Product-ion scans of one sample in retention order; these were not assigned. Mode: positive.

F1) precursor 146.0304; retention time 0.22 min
| m/z | rel. int. |
|---|---|
| 84.0497 | 124 |
| 84.0813 | 999 |
| 86.9945 | 53 |
| 120.9540 | 57 |

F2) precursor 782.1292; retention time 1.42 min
| m/z | rel. int. |
|---|---|
| 144.0815 | 999 |
| 145.0842 | 108 |
| 161.1084 | 140 |
| 162.1082 | 32 |
| 540.0090 | 23 |
| 622.0266 | 139 |

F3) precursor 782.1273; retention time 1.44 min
| m/z | rel. int. |
|---|---|
| 115.0340 | 13 |
| 143.0738 | 17 |
| 144.0814 | 999 |
| 145.0853 | 70 |
| 161.1084 | 159 |
| 162.1111 | 17 |
| 622.0314 | 111 |
| 623.0222 | 15 |

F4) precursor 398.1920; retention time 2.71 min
| m/z | rel. int. |
|---|---|
| 110.0710 | 52 |
| 126.0991 | 51 |
| 136.0777 | 75 |
| 149.0620 | 54 |
| 152.0973 | 62 |
| 156.0777 | 48 |
| 169.0987 | 54 |
| 211.0978 | 49 |
| 253.0776 | 53 |
| 268.1281 | 47 |
| 302.1196 | 45 |
| 316.1682 | 119 |
| 317.1503 | 64 |
| 319.1621 | 54 |
| 334.1430 | 57 |
| 334.1788 | 304 |
| 335.1765 | 146 |
| 337.1790 | 93 |
| 352.1893 | 999 |
| 353.1919 | 186 |
| 354.1876 | 97 |
| 398.1919 | 441 |

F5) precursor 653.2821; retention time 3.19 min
| m/z | rel. int. |
|---|---|
| 124.0763 | 92 |
| 140.0706 | 247 |
| 142.0882 | 359 |
| 148.0751 | 398 |
| 159.0804 | 73 |
| 164.0716 | 296 |
| 182.0812 | 593 |
| 184.0955 | 66 |
| 249.1617 | 66 |
| 277.1098 | 66 |
| 287.1405 | 448 |
| 288.1409 | 68 |
| 303.1337 | 548 |
| 305.1449 | 71 |
| 309.1273 | 72 |
| 321.1457 | 999 |
| 322.1495 | 288 |
| 329.1479 | 87 |
| 468.2187 | 66 |
| 469.2009 | 77 |
| 595.2551 | 65 |
| 609.2900 | 92 |

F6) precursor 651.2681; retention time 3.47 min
| m/z | rel. int. |
|---|---|
| 123.0470 | 45 |
| 148.0724 | 67 |
| 182.0777 | 48 |
| 261.1208 | 54 |
| 285.1248 | 167 |
| 287.1377 | 101 |
| 301.1219 | 62 |
| 303.1323 | 368 |
| 304.1381 | 109 |
| 305.1476 | 95 |
| 313.1198 | 43 |
| 319.1226 | 52 |
| 321.1449 | 999 |
| 322.1474 | 149 |
| 323.1435 | 73 |
| 329.1188 | 60 |
| 331.0842 | 43 |
| 347.1218 | 117 |
| 449.1909 | 54 |
| 450.1983 | 49 |
| 468.2112 | 58 |
| 605.2636 | 62 |

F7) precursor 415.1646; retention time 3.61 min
| m/z | rel. int. |
|---|---|
| 105.0701 | 16 |
| 136.0613 | 17 |
| 153.0246 | 21 |
| 171.0347 | 39 |
| 189.0461 | 46 |
| 209.0505 | 127 |
| 209.0798 | 26 |
| 210.0529 | 20 |
| 225.1008 | 30 |
| 227.0594 | 530 |
| 228.0614 | 55 |
| 233.0765 | 24 |
| 245.0697 | 999 |
| 246.0729 | 93 |
| 263.0801 | 686 |
| 264.0823 | 90 |
| 265.0833 | 18 |
| 268.0843 | 17 |
| 281.0941 | 49 |
| 413.2164 | 16 |
| 413.2567 | 42 |
| 415.1661 | 68 |

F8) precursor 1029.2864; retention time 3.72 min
| m/z | rel. int. |
|---|---|
| 325.0778 | 12 |
| 343.0844 | 15 |
| 369.0662 | 305 |
| 370.0686 | 62 |
| 371.0727 | 19 |
| 375.0857 | 14 |
| 387.0762 | 913 |
| 388.0799 | 172 |
| 389.0827 | 45 |
| 391.0710 | 22 |
| 405.0869 | 16 |
| 685.1815 | 12 |
| 699.1749 | 999 |
| 700.1782 | 422 |
| 701.1827 | 104 |
| 702.1830 | 27 |
| 703.1650 | 17 |

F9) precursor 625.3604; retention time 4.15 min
| m/z | rel. int. |
|---|---|
| 331.9540 | 21 |
| 344.1737 | 24 |
| 351.9584 | 18 |
| 367.2072 | 12 |
| 393.9724 | 38 |
| 413.9779 | 21 |
| 415.9765 | 18 |
| 455.9887 | 20 |
| 468.2505 | 85 |
| 469.2517 | 25 |
| 475.9949 | 26 |
| 477.9919 | 48 |
| 540.0082 | 133 |
| 541.0074 | 28 |
| 558.0157 | 33 |
| 593.3324 | 55 |
| 594.3400 | 25 |
| 622.0294 | 999 |
| 623.0319 | 249 |

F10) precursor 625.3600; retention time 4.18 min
| m/z | rel. int. |
|---|---|
| 269.9378 | 11 |
| 331.9532 | 13 |
| 351.9617 | 10 |
| 393.9705 | 17 |
| 413.9773 | 17 |
| 415.9744 | 18 |
| 455.9894 | 21 |
| 457.9836 | 10 |
| 468.2511 | 21 |
| 475.9942 | 33 |
| 477.9892 | 40 |
| 478.9874 | 13 |
| 540.0084 | 113 |
| 541.0084 | 24 |
| 558.0195 | 40 |
| 559.0330 | 10 |
| 593.3290 | 14 |
| 622.0295 | 999 |
| 623.0311 | 235 |

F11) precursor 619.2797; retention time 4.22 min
| m/z | rel. int. |
|---|---|
| 148.0766 | 172 |
| 271.1432 | 82 |
| 287.1399 | 65 |
| 289.9446 | 73 |
| 290.9270 | 57 |
| 305.1512 | 575 |
| 306.1555 | 106 |
| 331.9545 | 146 |
| 333.9503 | 56 |
| 351.9613 | 96 |
| 393.9706 | 253 |
| 413.9781 | 147 |
| 415.9740 | 140 |
| 450.2019 | 105 |
| 451.2082 | 79 |
| 455.9891 | 223 |
| 457.9821 | 71 |
| 475.9958 | 217 |
| 477.9892 | 447 |
| 540.0065 | 999 |
| 541.0112 | 84 |
| 558.0182 | 361 |

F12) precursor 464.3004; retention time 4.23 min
| m/z | rel. int. |
|---|---|
| 133.0648 | 42 |
| 135.0807 | 48 |
| 136.0622 | 151 |
| 137.0451 | 50 |
| 140.0766 | 53 |
| 144.0841 | 41 |
| 152.0585 | 245 |
| 156.0715 | 48 |
| 157.0631 | 60 |
| 193.1369 | 48 |
| 235.1353 | 47 |
| 257.1301 | 90 |
| 273.0387 | 83 |
| 286.1381 | 47 |
| 290.1744 | 46 |
| 294.2141 | 44 |
| 302.0460 | 48 |
| 303.1310 | 74 |
| 367.1808 | 44 |
| 439.2353 | 43 |
| 462.2829 | 115 |
| 464.3002 | 999 |

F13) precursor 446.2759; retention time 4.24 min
| m/z | rel. int. |
|---|---|
| 101.0602 | 69 |
| 110.0721 | 152 |
| 118.0877 | 235 |
| 119.0377 | 38 |
| 121.0654 | 40 |
| 121.1011 | 43 |
| 123.0423 | 36 |
| 123.0826 | 43 |
| 136.0623 | 999 |
| 137.0480 | 78 |
| 142.0871 | 40 |
| 156.0775 | 97 |
| 160.0969 | 158 |
| 212.1687 | 66 |
| 215.1432 | 38 |
| 385.1946 | 38 |
| 403.2335 | 38 |
| 404.2936 | 155 |
| 428.3042 | 93 |
| 430.2771 | 52 |
| 444.2606 | 42 |
| 446.2750 | 98 |

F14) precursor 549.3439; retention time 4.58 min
| m/z | rel. int. |
|---|---|
| 227.1552 | 16 |
| 241.1719 | 11 |
| 261.1106 | 10 |
| 285.1602 | 23 |
| 299.1762 | 474 |
| 300.1837 | 999 |
| 301.1871 | 196 |
| 302.1863 | 23 |
| 424.2586 | 121 |
| 425.2666 | 228 |
| 426.2711 | 50 |
| 427.2826 | 12 |
| 547.3415 | 11 |
| 549.3426 | 352 |

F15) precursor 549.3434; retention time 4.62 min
| m/z | rel. int. |
|---|---|
| 84.0828 | 52 |
| 123.0409 | 63 |
| 137.0603 | 63 |
| 255.1214 | 43 |
| 257.1669 | 53 |
| 299.1749 | 422 |
| 300.1850 | 999 |
| 301.1900 | 277 |
| 302.1875 | 60 |
| 309.1694 | 37 |
| 382.2449 | 38 |
| 400.2451 | 39 |
| 424.2577 | 115 |
| 425.2682 | 224 |
| 426.2737 | 396 |
| 427.2837 | 66 |
| 483.3200 | 46 |
| 546.3682 | 35 |
| 547.2476 | 34 |
| 547.2994 | 58 |
| 547.3399 | 92 |
| 549.3426 | 405 |

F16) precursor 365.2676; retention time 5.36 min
| m/z | rel. int. |
|---|---|
| 95.0855 | 94 |
| 119.0867 | 58 |
| 121.0611 | 76 |
| 123.0419 | 111 |
| 167.0690 | 68 |
| 179.1093 | 51 |
| 209.0770 | 59 |
| 235.1404 | 50 |
| 237.1125 | 62 |
| 249.1211 | 57 |
| 263.1381 | 52 |
| 307.1552 | 59 |
| 363.2454 | 60 |
| 365.2657 | 999 |

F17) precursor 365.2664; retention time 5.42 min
| m/z | rel. int. |
|---|---|
| 93.0701 | 95 |
| 119.0877 | 66 |
| 121.0639 | 75 |
| 121.1016 | 55 |
| 123.0399 | 82 |
| 123.1180 | 71 |
| 145.1019 | 99 |
| 146.1068 | 65 |
| 157.0213 | 71 |
| 164.0855 | 54 |
| 173.0970 | 51 |
| 179.0673 | 73 |
| 237.1096 | 174 |
| 247.0842 | 53 |
| 299.1726 | 59 |
| 303.1580 | 61 |
| 307.1139 | 69 |
| 363.1633 | 60 |
| 363.2992 | 71 |
| 365.2649 | 999 |

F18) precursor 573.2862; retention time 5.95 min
| m/z | rel. int. |
|---|---|
| 123.0424 | 94 |
| 137.0571 | 170 |
| 140.0690 | 76 |
| 165.0535 | 77 |
| 165.0892 | 83 |
| 181.0835 | 137 |
| 197.0799 | 117 |
| 237.1096 | 123 |
| 255.1213 | 102 |
| 267.1198 | 105 |
| 283.1444 | 79 |
| 295.1520 | 146 |
| 351.1822 | 81 |
| 479.2890 | 69 |
| 497.2921 | 160 |
| 515.3006 | 94 |
| 533.3207 | 111 |
| 551.2822 | 174 |
| 552.2659 | 67 |
| 570.2795 | 999 |
| 571.2847 | 210 |
| 571.4024 | 139 |

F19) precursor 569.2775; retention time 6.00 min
| m/z | rel. int. |
|---|---|
| 123.0426 | 153 |
| 127.0012 | 58 |
| 135.1158 | 54 |
| 181.0858 | 54 |
| 193.0839 | 54 |
| 197.0784 | 58 |
| 251.1223 | 53 |
| 269.1346 | 51 |
| 295.1147 | 65 |
| 295.1495 | 122 |
| 305.1446 | 70 |
| 383.1978 | 51 |
| 463.3143 | 372 |
| 464.3226 | 120 |
| 481.3116 | 53 |
| 497.2940 | 59 |
| 500.2861 | 57 |
| 509.2634 | 75 |
| 541.2666 | 54 |
| 567.2830 | 131 |
| 567.3328 | 411 |
| 569.2748 | 999 |

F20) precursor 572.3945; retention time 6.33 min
| m/z | rel. int. |
|---|---|
| 121.0604 | 64 |
| 123.0414 | 110 |
| 123.0810 | 80 |
| 137.0579 | 133 |
| 181.0851 | 84 |
| 195.0972 | 78 |
| 197.0778 | 169 |
| 237.1100 | 111 |
| 253.1504 | 127 |
| 309.1683 | 73 |
| 313.2742 | 78 |
| 325.1628 | 67 |
| 351.1383 | 73 |
| 353.1927 | 65 |
| 498.3572 | 803 |
| 499.3589 | 173 |
| 513.2967 | 76 |
| 569.2801 | 250 |
| 569.3952 | 93 |
| 570.2737 | 124 |
| 570.3035 | 124 |
| 572.3925 | 999 |

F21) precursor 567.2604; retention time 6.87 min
| m/z | rel. int. |
|---|---|
| 467.2434 | 10 |
| 493.2542 | 13 |
| 506.2360 | 15 |
| 521.2479 | 14 |
| 523.2747 | 44 |
| 524.2709 | 15 |
| 537.2524 | 23 |
| 538.2229 | 19 |
| 538.2593 | 15 |
| 539.2662 | 29 |
| 540.2700 | 10 |
| 545.3159 | 11 |
| 565.2458 | 999 |
| 565.3485 | 10 |
| 567.2598 | 407 |

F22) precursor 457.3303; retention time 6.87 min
| m/z | rel. int. |
|---|---|
| 95.0867 | 86 |
| 107.0862 | 66 |
| 123.0407 | 106 |
| 135.1171 | 78 |
| 137.1320 | 65 |
| 161.1311 | 85 |
| 163.1505 | 71 |
| 175.1508 | 77 |
| 177.1638 | 107 |
| 181.0837 | 122 |
| 185.1326 | 66 |
| 193.0851 | 67 |
| 209.0795 | 93 |
| 213.1621 | 98 |
| 215.1791 | 77 |
| 229.1945 | 107 |
| 241.1949 | 114 |
| 255.1253 | 63 |
| 267.1234 | 77 |
| 295.1581 | 86 |
| 341.2031 | 77 |
| 457.3303 | 999 |

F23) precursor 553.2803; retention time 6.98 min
| m/z | rel. int. |
|---|---|
| 155.1083 | 40 |
| 193.0835 | 47 |
| 237.1093 | 38 |
| 295.1486 | 40 |
| 309.1664 | 40 |
| 311.1459 | 57 |
| 480.2169 | 40 |
| 495.3375 | 42 |
| 509.2463 | 47 |
| 510.2593 | 40 |
| 517.3279 | 47 |
| 522.2261 | 116 |
| 523.2335 | 79 |
| 523.2678 | 65 |
| 525.2845 | 74 |
| 535.2650 | 53 |
| 536.2682 | 41 |
| 547.3322 | 47 |
| 551.1999 | 73 |
| 551.2657 | 645 |
| 551.3574 | 352 |
| 553.2800 | 999 |

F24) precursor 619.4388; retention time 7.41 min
| m/z | rel. int. |
|---|---|
| 125.9902 | 33 |
| 186.9636 | 32 |
| 245.9411 | 27 |
| 274.9365 | 27 |
| 289.9446 | 45 |
| 290.9278 | 40 |
| 291.9387 | 28 |
| 331.9555 | 59 |
| 351.9655 | 40 |
| 353.9561 | 29 |
| 373.9708 | 28 |
| 393.9698 | 125 |
| 413.9760 | 79 |
| 415.9721 | 105 |
| 455.9877 | 107 |
| 457.9825 | 28 |
| 475.9955 | 119 |
| 477.9872 | 175 |
| 540.0088 | 539 |
| 541.0056 | 54 |
| 558.0139 | 186 |
| 619.4402 | 999 |

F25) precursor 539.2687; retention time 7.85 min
| m/z | rel. int. |
|---|---|
| 123.0395 | 95 |
| 123.0820 | 36 |
| 177.0920 | 31 |
| 179.1038 | 40 |
| 181.0831 | 48 |
| 193.0826 | 26 |
| 195.0981 | 69 |
| 209.0797 | 46 |
| 237.1107 | 66 |
| 255.0808 | 26 |
| 295.1531 | 86 |
| 321.1681 | 27 |
| 349.2005 | 33 |
| 379.1625 | 31 |
| 451.2061 | 29 |
| 466.2364 | 32 |
| 480.2597 | 39 |
| 481.2610 | 32 |
| 537.2474 | 29 |
| 537.2858 | 51 |
| 537.3287 | 45 |
| 539.2649 | 999 |

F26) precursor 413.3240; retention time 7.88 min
| m/z | rel. int. |
|---|---|
| 95.0882 | 47 |
| 107.0834 | 63 |
| 121.1023 | 43 |
| 123.0434 | 70 |
| 137.0560 | 68 |
| 137.0941 | 55 |
| 137.1400 | 44 |
| 139.0770 | 49 |
| 159.1159 | 56 |
| 163.0743 | 45 |
| 179.0689 | 48 |
| 181.0821 | 61 |
| 207.1037 | 59 |
| 209.0811 | 114 |
| 223.0924 | 127 |
| 251.0933 | 43 |
| 309.2598 | 43 |
| 413.3259 | 999 |

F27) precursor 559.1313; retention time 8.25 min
| m/z | rel. int. |
|---|---|
| 97.0674 | 34 |
| 123.0423 | 153 |
| 137.0573 | 79 |
| 139.0754 | 40 |
| 179.1040 | 41 |
| 181.0846 | 65 |
| 193.0839 | 52 |
| 195.0974 | 46 |
| 197.0772 | 61 |
| 209.0767 | 38 |
| 223.0623 | 36 |
| 237.1156 | 113 |
| 238.1158 | 45 |
| 255.1181 | 38 |
| 283.1153 | 33 |
| 293.1385 | 32 |
| 295.1521 | 53 |
| 301.2121 | 56 |
| 309.1622 | 41 |
| 311.1496 | 37 |
| 557.2861 | 50 |
| 559.1313 | 999 |

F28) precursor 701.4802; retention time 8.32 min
| m/z | rel. int. |
|---|---|
| 123.0424 | 124 |
| 132.9901 | 61 |
| 137.0591 | 170 |
| 139.0682 | 59 |
| 177.0842 | 67 |
| 195.1003 | 64 |
| 226.9539 | 47 |
| 237.1198 | 79 |
| 249.1180 | 63 |
| 253.1378 | 54 |
| 263.1215 | 64 |
| 279.1238 | 49 |
| 323.1528 | 66 |
| 338.1708 | 53 |
| 341.1561 | 126 |
| 343.1721 | 47 |
| 379.1865 | 51 |
| 385.1832 | 65 |
| 403.1922 | 52 |
| 582.2544 | 60 |
| 698.4626 | 48 |
| 701.4828 | 999 |

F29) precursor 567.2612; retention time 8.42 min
| m/z | rel. int. |
|---|---|
| 123.0435 | 113 |
| 181.0840 | 59 |
| 193.0820 | 65 |
| 209.0787 | 82 |
| 211.0936 | 57 |
| 223.0969 | 55 |
| 237.1104 | 53 |
| 239.0897 | 63 |
| 265.1029 | 66 |
| 282.2804 | 95 |
| 422.2499 | 64 |
| 494.2327 | 71 |
| 495.2744 | 82 |
| 496.2754 | 55 |
| 505.2576 | 207 |
| 506.2622 | 161 |
| 523.2756 | 216 |
| 524.2742 | 124 |
| 539.2609 | 95 |
| 565.2438 | 110 |
| 565.3455 | 54 |
| 567.2587 | 999 |

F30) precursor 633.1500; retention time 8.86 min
| m/z | rel. int. |
|---|---|
| 123.0430 | 79 |
| 137.0558 | 49 |
| 181.0843 | 96 |
| 183.0639 | 40 |
| 195.1004 | 66 |
| 197.0791 | 36 |
| 209.0782 | 66 |
| 235.1304 | 51 |
| 237.1089 | 135 |
| 251.1287 | 41 |
| 255.1157 | 35 |
| 285.0118 | 40 |
| 295.1476 | 45 |
| 311.1460 | 56 |
| 313.1573 | 40 |
| 325.1682 | 41 |
| 329.1579 | 87 |
| 329.2415 | 49 |
| 345.1520 | 38 |
| 385.1829 | 43 |
| 631.3268 | 38 |
| 633.1494 | 999 |

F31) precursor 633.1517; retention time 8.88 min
| m/z | rel. int. |
|---|---|
| 123.0427 | 283 |
| 137.0587 | 79 |
| 165.0892 | 59 |
| 179.1036 | 74 |
| 181.0849 | 226 |
| 197.0814 | 132 |
| 209.0824 | 91 |
| 211.0962 | 114 |
| 223.0944 | 67 |
| 237.1119 | 140 |
| 243.0135 | 69 |
| 253.1095 | 106 |
| 255.1166 | 87 |
| 295.1492 | 95 |
| 307.1578 | 59 |
| 311.1500 | 80 |
| 327.1418 | 72 |
| 329.1541 | 190 |
| 343.1727 | 60 |
| 353.1970 | 69 |
| 631.3405 | 85 |
| 633.1503 | 999 |

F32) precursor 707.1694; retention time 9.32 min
| m/z | rel. int. |
|---|---|
| 123.0429 | 39 |
| 137.0561 | 62 |
| 153.0533 | 28 |
| 179.0705 | 24 |
| 181.0849 | 44 |
| 183.0647 | 23 |
| 193.0844 | 34 |
| 195.0998 | 46 |
| 223.0908 | 25 |
| 237.1077 | 27 |
| 255.1229 | 35 |
| 307.1554 | 24 |
| 311.1454 | 41 |
| 323.1486 | 22 |
| 337.1654 | 31 |
| 365.1588 | 43 |
| 367.1684 | 34 |
| 372.0930 | 24 |
| 386.1859 | 23 |
| 431.0934 | 24 |
| 705.3676 | 31 |
| 707.1672 | 999 |

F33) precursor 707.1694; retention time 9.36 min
| m/z | rel. int. |
|---|---|
| 123.0416 | 58 |
| 137.0576 | 41 |
| 139.0701 | 24 |
| 181.0839 | 52 |
| 195.0976 | 34 |
| 196.0691 | 24 |
| 197.0801 | 44 |
| 209.0777 | 27 |
| 221.1169 | 33 |
| 225.0622 | 26 |
| 237.1087 | 38 |
| 239.1262 | 25 |
| 253.1423 | 27 |
| 255.1189 | 48 |
| 283.1162 | 33 |
| 311.1462 | 25 |
| 329.1601 | 43 |
| 367.1765 | 28 |
| 369.1906 | 39 |
| 381.1841 | 35 |
| 705.3973 | 24 |
| 707.1680 | 999 |

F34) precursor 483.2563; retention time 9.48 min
| m/z | rel. int. |
|---|---|
| 123.0421 | 610 |
| 137.0552 | 185 |
| 179.0679 | 295 |
| 179.1048 | 235 |
| 181.0836 | 281 |
| 193.0810 | 192 |
| 195.1031 | 316 |
| 197.0784 | 222 |
| 209.0802 | 269 |
| 223.0928 | 195 |
| 235.1310 | 333 |
| 237.1090 | 999 |
| 251.1266 | 212 |
| 253.1047 | 182 |
| 293.1367 | 212 |
| 295.1532 | 417 |
| 351.1778 | 193 |
| 353.1912 | 226 |
| 480.3845 | 204 |
| 481.2451 | 179 |
| 481.2720 | 185 |
| 483.2582 | 218 |

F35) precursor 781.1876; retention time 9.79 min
| m/z | rel. int. |
|---|---|
| 123.0434 | 103 |
| 181.0839 | 45 |
| 193.0853 | 31 |
| 197.0773 | 34 |
| 200.9547 | 30 |
| 211.0925 | 52 |
| 216.9225 | 29 |
| 237.1084 | 44 |
| 251.1266 | 34 |
| 267.1210 | 31 |
| 295.1506 | 48 |
| 325.1643 | 25 |
| 355.0768 | 35 |
| 365.1983 | 40 |
| 367.1730 | 26 |
| 369.1889 | 26 |
| 379.1753 | 26 |
| 397.1819 | 25 |
| 399.1962 | 24 |
| 425.1991 | 30 |
| 779.4025 | 27 |
| 781.1872 | 999 |

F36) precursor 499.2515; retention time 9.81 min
| m/z | rel. int. |
|---|---|
| 121.0624 | 226 |
| 123.0417 | 840 |
| 137.0591 | 414 |
| 179.0691 | 345 |
| 179.1039 | 237 |
| 181.0837 | 427 |
| 193.0829 | 365 |
| 195.0982 | 438 |
| 197.0777 | 307 |
| 209.0766 | 281 |
| 223.0957 | 286 |
| 235.1304 | 484 |
| 237.1107 | 999 |
| 239.0924 | 212 |
| 251.1260 | 288 |
| 255.1201 | 279 |
| 293.1718 | 233 |
| 295.1516 | 371 |
| 309.1683 | 348 |
| 311.1443 | 213 |
| 497.2716 | 390 |
| 499.2586 | 320 |

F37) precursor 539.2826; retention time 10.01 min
| m/z | rel. int. |
|---|---|
| 123.0419 | 664 |
| 137.0578 | 252 |
| 179.0704 | 165 |
| 181.0833 | 406 |
| 193.0843 | 168 |
| 195.0992 | 441 |
| 200.9519 | 174 |
| 223.0943 | 274 |
| 235.1341 | 207 |
| 237.1095 | 999 |
| 251.1276 | 380 |
| 253.1052 | 218 |
| 253.1445 | 210 |
| 255.1208 | 224 |
| 282.2765 | 380 |
| 293.1358 | 168 |
| 295.1516 | 446 |
| 309.1680 | 197 |
| 351.1788 | 194 |
| 353.1901 | 252 |
| 537.2762 | 264 |
| 539.2777 | 315 |

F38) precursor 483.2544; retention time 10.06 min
| m/z | rel. int. |
|---|---|
| 123.0419 | 680 |
| 137.0562 | 318 |
| 177.0885 | 200 |
| 179.0686 | 294 |
| 181.0843 | 339 |
| 193.0819 | 310 |
| 195.0986 | 450 |
| 197.0808 | 187 |
| 209.0774 | 362 |
| 223.0953 | 346 |
| 235.1319 | 449 |
| 237.1100 | 999 |
| 238.1130 | 267 |
| 239.0897 | 174 |
| 251.1221 | 192 |
| 295.1508 | 667 |
| 296.1569 | 205 |
| 311.1452 | 248 |
| 351.1797 | 272 |
| 353.1906 | 186 |
| 481.2670 | 264 |
| 483.2569 | 261 |

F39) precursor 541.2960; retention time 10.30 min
| m/z | rel. int. |
|---|---|
| 123.0413 | 999 |
| 137.0577 | 344 |
| 177.0886 | 204 |
| 179.0698 | 217 |
| 181.0843 | 636 |
| 193.0833 | 263 |
| 195.0984 | 538 |
| 197.0782 | 326 |
| 209.0790 | 317 |
| 221.1138 | 243 |
| 223.0940 | 295 |
| 235.1286 | 309 |
| 237.1097 | 868 |
| 251.1250 | 318 |
| 253.1429 | 270 |
| 279.1549 | 203 |
| 295.1522 | 839 |
| 309.1685 | 250 |
| 351.1720 | 210 |
| 353.1954 | 365 |
| 539.2822 | 395 |
| 541.2987 | 248 |

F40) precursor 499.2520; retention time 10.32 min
| m/z | rel. int. |
|---|---|
| 121.0626 | 205 |
| 123.0422 | 797 |
| 137.0574 | 365 |
| 165.0521 | 193 |
| 179.0688 | 433 |
| 181.0826 | 667 |
| 183.0637 | 209 |
| 193.0837 | 207 |
| 195.0989 | 574 |
| 209.0809 | 232 |
| 223.0938 | 319 |
| 235.1281 | 232 |
| 237.1106 | 999 |
| 251.1254 | 217 |
| 255.1214 | 286 |
| 295.1532 | 582 |
| 309.1688 | 331 |
| 311.1477 | 240 |
| 369.1881 | 271 |
| 497.2374 | 211 |
| 497.2675 | 368 |
| 499.2466 | 289 |

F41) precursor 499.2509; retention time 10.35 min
| m/z | rel. int. |
|---|---|
| 123.0422 | 999 |
| 137.0574 | 356 |
| 179.0674 | 321 |
| 181.0836 | 642 |
| 183.0636 | 238 |
| 193.0829 | 301 |
| 195.1001 | 622 |
| 197.0800 | 315 |
| 209.0781 | 238 |
| 211.0936 | 247 |
| 223.0941 | 359 |
| 235.1300 | 368 |
| 237.1104 | 709 |
| 251.1266 | 291 |
| 253.1069 | 192 |
| 253.1397 | 297 |
| 255.1194 | 223 |
| 295.1503 | 272 |
| 309.1700 | 317 |
| 311.1471 | 280 |
| 497.2711 | 261 |
| 499.2499 | 243 |

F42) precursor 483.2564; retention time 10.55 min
| m/z | rel. int. |
|---|---|
| 121.0618 | 168 |
| 123.0426 | 680 |
| 137.0575 | 281 |
| 165.0539 | 177 |
| 177.0883 | 263 |
| 179.0685 | 224 |
| 181.0846 | 529 |
| 193.0833 | 270 |
| 195.0988 | 449 |
| 209.0799 | 194 |
| 221.1143 | 179 |
| 223.0947 | 173 |
| 235.1299 | 234 |
| 237.1103 | 999 |
| 251.1236 | 215 |
| 277.1399 | 173 |
| 293.1388 | 183 |
| 295.1527 | 583 |
| 351.1794 | 165 |
| 353.1917 | 223 |
| 481.2462 | 244 |
| 483.2576 | 308 |

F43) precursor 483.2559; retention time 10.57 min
| m/z | rel. int. |
|---|---|
| 123.0417 | 634 |
| 137.0559 | 126 |
| 163.0725 | 131 |
| 177.0881 | 154 |
| 179.0678 | 296 |
| 181.0852 | 397 |
| 193.0852 | 207 |
| 195.0997 | 445 |
| 209.0788 | 158 |
| 221.1144 | 128 |
| 223.0956 | 241 |
| 235.1316 | 213 |
| 237.1107 | 999 |
| 251.1246 | 165 |
| 293.1335 | 143 |
| 295.1509 | 445 |
| 309.1659 | 172 |
| 311.1504 | 161 |
| 351.1806 | 194 |
| 353.1928 | 236 |
| 481.2445 | 230 |
| 483.2580 | 278 |

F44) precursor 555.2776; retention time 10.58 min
| m/z | rel. int. |
|---|---|
| 123.0425 | 999 |
| 137.0580 | 414 |
| 158.9662 | 311 |
| 179.0697 | 268 |
| 181.0834 | 554 |
| 183.0623 | 240 |
| 193.0823 | 352 |
| 195.0988 | 538 |
| 197.0771 | 432 |
| 209.0787 | 284 |
| 223.0935 | 259 |
| 235.1303 | 372 |
| 237.1096 | 539 |
| 251.1258 | 408 |
| 253.1423 | 280 |
| 255.1244 | 322 |
| 267.1221 | 244 |
| 293.1739 | 293 |
| 295.1522 | 549 |
| 311.1460 | 356 |
| 553.2926 | 302 |
| 555.2853 | 274 |

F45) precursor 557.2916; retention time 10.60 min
| m/z | rel. int. |
|---|---|
| 123.0423 | 999 |
| 137.0582 | 338 |
| 158.9641 | 270 |
| 165.0521 | 244 |
| 179.0688 | 290 |
| 181.0836 | 738 |
| 193.0833 | 440 |
| 195.1005 | 557 |
| 197.0786 | 483 |
| 209.0793 | 352 |
| 216.9238 | 366 |
| 235.1328 | 325 |
| 237.1089 | 821 |
| 239.1250 | 229 |
| 251.1250 | 445 |
| 255.1204 | 292 |
| 295.1537 | 555 |
| 311.1477 | 519 |
| 329.1603 | 236 |
| 425.2178 | 249 |
| 555.2792 | 325 |
| 557.2925 | 419 |

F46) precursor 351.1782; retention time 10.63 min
| m/z | rel. int. |
|---|---|
| 90.9787 | 87 |
| 123.0408 | 273 |
| 179.0674 | 229 |
| 179.1078 | 78 |
| 181.0837 | 284 |
| 193.0865 | 115 |
| 205.0860 | 77 |
| 209.0816 | 92 |
| 223.0949 | 235 |
| 235.0936 | 751 |
| 236.1038 | 88 |
| 237.1105 | 289 |
| 251.1243 | 84 |
| 277.1405 | 104 |
| 291.1213 | 152 |
| 291.1564 | 243 |
| 293.1360 | 999 |
| 294.1391 | 320 |
| 295.1499 | 260 |
| 349.1607 | 122 |
| 349.1964 | 228 |
| 351.1765 | 543 |

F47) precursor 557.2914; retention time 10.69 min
| m/z | rel. int. |
|---|---|
| 123.0426 | 999 |
| 137.0580 | 405 |
| 158.9639 | 234 |
| 181.0838 | 732 |
| 193.0842 | 341 |
| 195.0993 | 475 |
| 197.0773 | 284 |
| 209.0789 | 354 |
| 216.9224 | 332 |
| 223.0942 | 320 |
| 235.1293 | 285 |
| 237.1097 | 634 |
| 251.1265 | 287 |
| 255.1209 | 389 |
| 293.1359 | 234 |
| 295.1527 | 567 |
| 309.1678 | 251 |
| 311.1477 | 555 |
| 351.1780 | 395 |
| 369.1867 | 271 |
| 555.2964 | 234 |
| 557.2911 | 391 |

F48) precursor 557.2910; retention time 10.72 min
| m/z | rel. int. |
|---|---|
| 123.0415 | 999 |
| 137.0597 | 440 |
| 179.0683 | 437 |
| 179.1040 | 255 |
| 181.0838 | 788 |
| 195.1006 | 606 |
| 197.0781 | 531 |
| 209.0792 | 288 |
| 211.0904 | 313 |
| 223.0917 | 278 |
| 235.1298 | 325 |
| 237.1106 | 851 |
| 239.1246 | 269 |
| 251.1241 | 266 |
| 253.1418 | 282 |
| 267.1180 | 352 |
| 295.1506 | 601 |
| 309.1324 | 270 |
| 311.1459 | 424 |
| 325.1630 | 255 |
| 555.2808 | 261 |
| 557.2911 | 324 |

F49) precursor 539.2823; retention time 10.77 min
| m/z | rel. int. |
|---|---|
| 123.0421 | 816 |
| 137.0575 | 289 |
| 179.0680 | 198 |
| 181.0849 | 497 |
| 193.0827 | 288 |
| 195.0987 | 421 |
| 197.0775 | 241 |
| 200.9524 | 210 |
| 209.0769 | 221 |
| 221.1149 | 191 |
| 223.0942 | 271 |
| 235.1323 | 275 |
| 237.1097 | 999 |
| 251.1258 | 273 |
| 279.1210 | 222 |
| 293.1354 | 235 |
| 295.1510 | 650 |
| 309.1672 | 238 |
| 351.1758 | 333 |
| 353.1886 | 323 |
| 537.2681 | 395 |
| 539.2867 | 349 |

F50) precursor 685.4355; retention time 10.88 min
| m/z | rel. int. |
|---|---|
| 123.0406 | 48 |
| 137.0570 | 44 |
| 158.9656 | 26 |
| 181.0844 | 32 |
| 193.0841 | 17 |
| 195.1002 | 34 |
| 197.0777 | 29 |
| 209.0790 | 23 |
| 226.9512 | 23 |
| 237.1087 | 37 |
| 255.1192 | 28 |
| 267.1207 | 31 |
| 293.1339 | 17 |
| 295.1521 | 28 |
| 311.1487 | 33 |
| 313.1618 | 18 |
| 325.1674 | 19 |
| 329.1570 | 30 |
| 369.1882 | 42 |
| 381.1862 | 29 |
| 385.1847 | 36 |
| 685.4350 | 999 |

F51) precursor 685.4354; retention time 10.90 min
| m/z | rel. int. |
|---|---|
| 123.0417 | 47 |
| 137.0580 | 33 |
| 179.0671 | 19 |
| 181.0850 | 22 |
| 193.0836 | 22 |
| 195.1006 | 26 |
| 197.0791 | 21 |
| 209.0785 | 23 |
| 216.9226 | 24 |
| 223.0948 | 20 |
| 226.9514 | 22 |
| 237.1099 | 45 |
| 251.1253 | 22 |
| 255.1209 | 37 |
| 267.1197 | 20 |
| 295.1506 | 22 |
| 329.1562 | 31 |
| 369.1888 | 25 |
| 381.1856 | 20 |
| 383.2022 | 18 |
| 385.1837 | 22 |
| 685.4352 | 999 |

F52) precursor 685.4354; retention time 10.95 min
| m/z | rel. int. |
|---|---|
| 123.0423 | 20 |
| 137.0568 | 12 |
| 158.9678 | 8 |
| 181.0822 | 16 |
| 193.0841 | 11 |
| 195.0991 | 12 |
| 197.0790 | 13 |
| 209.0777 | 7 |
| 226.9535 | 8 |
| 237.1113 | 16 |
| 251.1268 | 7 |
| 253.1064 | 9 |
| 255.1210 | 11 |
| 267.1203 | 8 |
| 295.1523 | 12 |
| 325.1581 | 9 |
| 329.1571 | 13 |
| 369.1885 | 12 |
| 381.1854 | 10 |
| 385.1831 | 8 |
| 397.1801 | 8 |
| 685.4338 | 999 |

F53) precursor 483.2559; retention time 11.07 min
| m/z | rel. int. |
|---|---|
| 121.0625 | 235 |
| 123.0423 | 697 |
| 137.0573 | 240 |
| 177.0879 | 174 |
| 179.0690 | 244 |
| 181.0834 | 371 |
| 193.0848 | 355 |
| 195.0998 | 549 |
| 209.0789 | 262 |
| 221.1142 | 180 |
| 223.0955 | 400 |
| 235.1312 | 228 |
| 237.1095 | 999 |
| 251.1266 | 402 |
| 293.1351 | 209 |
| 295.1526 | 567 |
| 309.1654 | 291 |
| 311.1463 | 228 |
| 351.1758 | 251 |
| 353.1955 | 211 |
| 481.2418 | 296 |
| 483.2600 | 318 |

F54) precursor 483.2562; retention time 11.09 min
| m/z | rel. int. |
|---|---|
| 121.0633 | 201 |
| 123.0421 | 604 |
| 137.0565 | 277 |
| 177.0889 | 337 |
| 179.0695 | 429 |
| 181.0837 | 582 |
| 193.0831 | 424 |
| 195.0999 | 558 |
| 197.0781 | 241 |
| 209.0798 | 404 |
| 209.1147 | 306 |
| 221.1160 | 263 |
| 223.0938 | 403 |
| 235.1294 | 434 |
| 237.1106 | 999 |
| 251.1259 | 374 |
| 295.1523 | 778 |
| 351.1776 | 348 |
| 353.1924 | 202 |
| 481.2446 | 273 |
| 481.2725 | 314 |
| 483.2579 | 310 |

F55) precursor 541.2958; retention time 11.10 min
| m/z | rel. int. |
|---|---|
| 123.0417 | 999 |
| 137.0573 | 365 |
| 179.0673 | 354 |
| 179.1042 | 276 |
| 181.0838 | 478 |
| 193.0845 | 350 |
| 195.0976 | 380 |
| 197.0789 | 317 |
| 209.0781 | 172 |
| 221.1137 | 204 |
| 235.1294 | 329 |
| 237.1106 | 718 |
| 251.1248 | 213 |
| 267.1197 | 313 |
| 293.1362 | 250 |
| 295.1524 | 908 |
| 309.1697 | 177 |
| 351.1795 | 220 |
| 353.1943 | 291 |
| 409.2201 | 264 |
| 539.2906 | 380 |
| 541.2919 | 415 |

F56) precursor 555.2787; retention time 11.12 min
| m/z | rel. int. |
|---|---|
| 121.0626 | 238 |
| 123.0426 | 999 |
| 137.0577 | 281 |
| 158.9640 | 457 |
| 179.0690 | 252 |
| 181.0833 | 618 |
| 193.0853 | 303 |
| 195.0998 | 435 |
| 197.0789 | 319 |
| 209.0772 | 534 |
| 223.0944 | 277 |
| 226.9528 | 462 |
| 235.1310 | 306 |
| 237.1090 | 530 |
| 251.1248 | 264 |
| 267.1191 | 334 |
| 293.1352 | 216 |
| 295.1526 | 731 |
| 309.1321 | 215 |
| 311.1484 | 297 |
| 553.2966 | 272 |
| 555.2789 | 245 |

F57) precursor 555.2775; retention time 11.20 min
| m/z | rel. int. |
|---|---|
| 123.0417 | 832 |
| 137.0578 | 248 |
| 158.9645 | 221 |
| 179.0673 | 258 |
| 181.0827 | 508 |
| 193.0833 | 310 |
| 195.0997 | 464 |
| 197.0794 | 306 |
| 209.0790 | 326 |
| 211.0947 | 219 |
| 223.0949 | 291 |
| 226.9505 | 348 |
| 235.1316 | 343 |
| 237.1094 | 999 |
| 251.1238 | 367 |
| 253.1398 | 277 |
| 267.1186 | 276 |
| 295.1508 | 404 |
| 309.1303 | 217 |
| 311.1451 | 299 |
| 553.2886 | 341 |
| 555.2759 | 286 |

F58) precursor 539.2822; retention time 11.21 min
| m/z | rel. int. |
|---|---|
| 123.0424 | 225 |
| 137.0576 | 74 |
| 179.0676 | 108 |
| 181.0842 | 179 |
| 193.0849 | 97 |
| 195.0987 | 169 |
| 200.9501 | 65 |
| 223.0958 | 86 |
| 235.1318 | 101 |
| 237.1091 | 250 |
| 251.1267 | 149 |
| 255.1174 | 62 |
| 281.2950 | 203 |
| 282.2791 | 999 |
| 283.2803 | 230 |
| 293.1343 | 81 |
| 293.1715 | 63 |
| 295.1507 | 215 |
| 299.3062 | 176 |
| 307.1485 | 79 |
| 537.2657 | 99 |
| 539.2822 | 139 |

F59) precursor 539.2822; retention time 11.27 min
| m/z | rel. int. |
|---|---|
| 123.0417 | 162 |
| 137.0590 | 68 |
| 179.0677 | 74 |
| 181.0836 | 142 |
| 195.0978 | 96 |
| 197.0796 | 41 |
| 209.0781 | 62 |
| 223.0937 | 41 |
| 235.1323 | 51 |
| 237.1108 | 158 |
| 255.1200 | 45 |
| 281.2943 | 143 |
| 282.2800 | 999 |
| 283.2832 | 225 |
| 293.1685 | 59 |
| 295.1515 | 142 |
| 299.3068 | 191 |
| 309.1669 | 43 |
| 351.1759 | 69 |
| 353.1938 | 47 |
| 537.2717 | 51 |
| 539.2836 | 92 |

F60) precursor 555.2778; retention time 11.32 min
| m/z | rel. int. |
|---|---|
| 123.0418 | 940 |
| 137.0568 | 346 |
| 158.9657 | 327 |
| 179.0688 | 290 |
| 181.0843 | 642 |
| 193.0827 | 391 |
| 195.0991 | 819 |
| 197.0793 | 299 |
| 209.0794 | 405 |
| 223.0943 | 228 |
| 235.1327 | 374 |
| 237.1101 | 999 |
| 251.1255 | 381 |
| 253.1392 | 234 |
| 255.1200 | 279 |
| 265.1029 | 211 |
| 293.1361 | 450 |
| 295.1512 | 526 |
| 309.1298 | 218 |
| 311.1433 | 356 |
| 325.1605 | 253 |
| 553.2895 | 408 |

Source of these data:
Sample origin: Rhinoceros unicornis
Instrument: maXis
Study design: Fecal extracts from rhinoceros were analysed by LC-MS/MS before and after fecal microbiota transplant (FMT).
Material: feces
Method: maXis C18 UHPLC positive
Extract: methanol
Study: SD Zoo - Rhino FMT - Maxis
